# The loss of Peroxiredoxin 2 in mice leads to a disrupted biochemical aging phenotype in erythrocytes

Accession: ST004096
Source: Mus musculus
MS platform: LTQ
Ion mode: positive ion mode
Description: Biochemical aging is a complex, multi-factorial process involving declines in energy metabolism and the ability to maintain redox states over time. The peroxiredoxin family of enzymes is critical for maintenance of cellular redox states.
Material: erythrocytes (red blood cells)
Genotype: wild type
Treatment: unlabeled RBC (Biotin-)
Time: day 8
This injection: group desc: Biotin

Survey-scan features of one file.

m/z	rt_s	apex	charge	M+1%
785.6	306	1.8e4	-	-
517.0	306	1.6e4	-	-
694.5	306	1.5e4	-	-
734.2	306	1.4e4	-	-
366.2	306	1.4e4	-	-
631.4	306	1.4e4	-	-
463.1	306	1.3e4	-	-
541.2	306	1.1e4	-	-
682.2	306	1.1e4	-	-
751.7	306	1.0e4	-	-
532.4	306	9.4e3	-	-
227.1	306	3.6e4	-	-
563.4	306	2.4e4	-	-
761.8	306	2.2e4	-	-
620.3	306	1.8e4	-	-
557.5	306	1.6e4	-	-
518.4	306	1.3e4	-	-
502.2	306	1.2e4	-	-
595.5	306	1.2e4	-	-
510.4	306	9.1e3	-	-
491.2	306	8.5e3	-	-
450.2	307	4.1e4	-	-
622.6	307	1.8e4	-	-
562.4	307	1.8e4	-	-
519.3	307	1.7e4	-	-
571.4	307	1.2e4	-	-
535.4	307	1.1e4	-	-
581.2	307	9.5e3	-	-
495.5	307	8.7e3	-	-
330.1	307	7.7e4	-	-
440.3	307	7.2e4	-	-
399.3	307	6.9e4	-	-
422.2	307	6.8e4	-	-
423.3	307	6.7e4	-	-
824.4	307	6.6e4	1	44
310.1	307	5.0e4	-	-
415.3	307	3.8e4	-	-
313.2	307	3.6e4	-	-
797.8	307	3.5e4	-	-
459.1	307	3.3e4	-	-
826.5	307	2.8e4	-	-
839.2	307	1.9e4	-	-
555.2	307	1.9e4	-	-
461.3	307	1.8e4	-	-
508.3	307	1.7e4	-	-
575.5	307	1.6e4	-	-
811.0	307	1.3e4	-	-
492.2	307	1.2e4	-	-
576.3	307	1.1e4	-	-
358.3	307	6.7e4	-	-
442.3	307	4.5e4	1	42
823.6	307	3.9e4	-	-
312.2	307	3.4e4	-	-
323.2	307	2.2e4	-	-
651.7	307	1.9e4	-	-
702.2	307	1.5e4	-	-
452.3	308	5.3e4	-	-
414.3	308	4.8e4	-	-
273.1	308	3.8e4	-	-
394.4	308	3.8e4	-	-
353.4	308	2.7e4	-	-
444.2	308	1.9e4	-	-
610.3	308	1.9e4	-	-
828.7	308	1.6e4	-	-
860.9	308	1.6e4	-	-
524.5	308	1.5e4	-	-
588.2	308	1.2e4	-	-
690.1	308	1.0e4	-	-
430.4	308	5.9e4	-	-
388.3	308	5.9e4	-	-
304.1	308	4.7e4	-	-
678.9	308	4.4e4	1	48
103.2	308	4.0e4	-	-
369.4	308	3.8e4	-	-
679.6	308	3.7e4	-	-
658.2	308	3.5e4	-	-
532.9	308	3.2e4	-	-
656.4	308	3.0e4	-	-
464.2	308	2.9e4	-	-
393.2	308	2.5e4	-	-
659.2	308	2.5e4	-	-
664.6	308	2.5e4	1	53
660.4	308	2.3e4	-	-
661.2	308	1.8e4	-	-
553.1	308	1.8e4	-	-
523.5	308	1.5e4	-	-
740.1	308	1.5e4	-	-
519.6	308	1.4e4	-	-
691.0	308	1.3e4	-	-
604.3	308	1.2e4	-	-
602.4	308	1.1e4	-	-
306.0	309	7.1e4	-	-
316.1	309	5.4e4	-	-
436.0	309	5.2e4	-	-
272.1	309	5.0e4	-	-
656.9	309	3.4e4	-	-
339.2	309	3.2e4	-	-
489.2	309	2.9e4	-	-
651.4	309	2.8e4	-	-
684.0	309	2.2e4	-	-
465.2	309	2.2e4	-	-
221.1	309	1.9e4	-	-
504.2	309	1.9e4	-	-
567.9	309	1.8e4	-	-
534.2	309	1.8e4	-	-
810.3	309	1.8e4	-	-
655.5	309	1.7e4	-	-
646.4	309	1.7e4	-	-
662.1	309	1.6e4	-	-
521.6	309	1.6e4	-	-
520.3	309	1.5e4	-	-
525.5	309	1.5e4	-	-
457.2	309	1.5e4	-	-
757.1	309	1.4e4	-	-
522.5	309	1.1e4	-	-
412.1	309	7.8e4	-	-
435.5	309	7.6e4	-	-
387.2	309	6.8e4	-	-
409.3	309	5.5e4	-	-
478.0	309	5.0e4	-	-
257.3	309	3.5e4	-	-
526.4	309	2.4e4	-	-
859.9	309	2.3e4	-	-
619.5	309	2.1e4	-	-
682.5	309	1.6e4	-	-
580.1	309	1.2e4	-	-
698.3	309	1.0e4	-	-
700.6	310	7.7e4	-	-
320.2	310	5.4e4	-	-
411.4	310	4.8e4	-	-
536.2	310	4.1e4	-	-
259.2	310	4.0e4	-	-
328.1	310	3.9e4	-	-
407.3	310	3.1e4	-	-
696.5	310	3.0e4	1	34
621.5	310	2.5e4	-	-
451.1	310	2.5e4	-	-
663.5	310	2.4e4	-	-
594.1	310	2.2e4	-	-
637.6	310	2.1e4	-	-
486.3	310	2.0e4	1	46
496.2	310	2.0e4	-	-
587.1	310	1.9e4	-	-
666.7	310	1.8e4	-	-
634.4	310	1.7e4	-	-
641.2	310	1.7e4	-	-
650.9	310	1.6e4	-	-
584.2	310	1.4e4	-	-
292.1	310	6.4e4	-	-
478.9	310	5.0e4	1	48
275.2	310	4.5e4	-	-
616.3	310	4.4e4	-	-
289.1	310	3.9e4	-	-
331.1	310	3.7e4	-	-
404.3	310	3.1e4	-	-
672.9	310	3.1e4	1	51
718.4	310	2.6e4	-	-
716.4	310	2.1e4	-	-
296.0	310	1.8e4	-	-
560.3	310	1.5e4	-	-
676.6	310	1.4e4	-	-
393.7	310	1.2e4	-	-
861.7	310	1.1e4	-	-
516.3	310	1.0e4	-	-
468.4	310	6.8e4	1	31
243.1	310	5.5e4	-	-
672.3	310	3.2e4	-	-
754.6	310	2.5e4	-	-
481.5	310	1.5e4	-	-
689.4	310	9.8e3	-	-
350.4	311	6.4e4	-	-
784.4	311	3.7e4	-	-
765.3	311	2.1e4	-	-
472.2	311	7.0e4	-	-
794.2	311	6.7e4	1	41
477.4	311	4.5e4	-	-
175.2	311	4.2e4	-	-
163.1	311	2.8e4	-	-
731.9	311	2.3e4	-	-
820.6	311	2.1e4	-	-
780.5	311	1.2e4	-	-
164.5	311	3.8e4	-	-
745.4	311	2.6e4	-	-
456.2	311	1.7e4	-	-
880.4	311	1.4e4	-	-
905.5	311	1.4e4	-	-
581.3	311	1.3e4	-	-
596.3	311	1.3e4	1	59
579.2	311	1.2e4	-	-
703.2	311	1.1e4	-	-
502.0	311	1.0e4	-	-
342.1	312	5.6e4	-	-
460.3	312	3.8e4	1	45
685.1	312	2.8e4	-	-
490.5	312	2.7e4	-	-
471.2	312	1.6e4	-	-
737.4	312	1.6e4	-	-
620.9	312	1.3e4	-	-
786.6	312	1.1e4	-	-
667.4	312	7.9e4	-	-
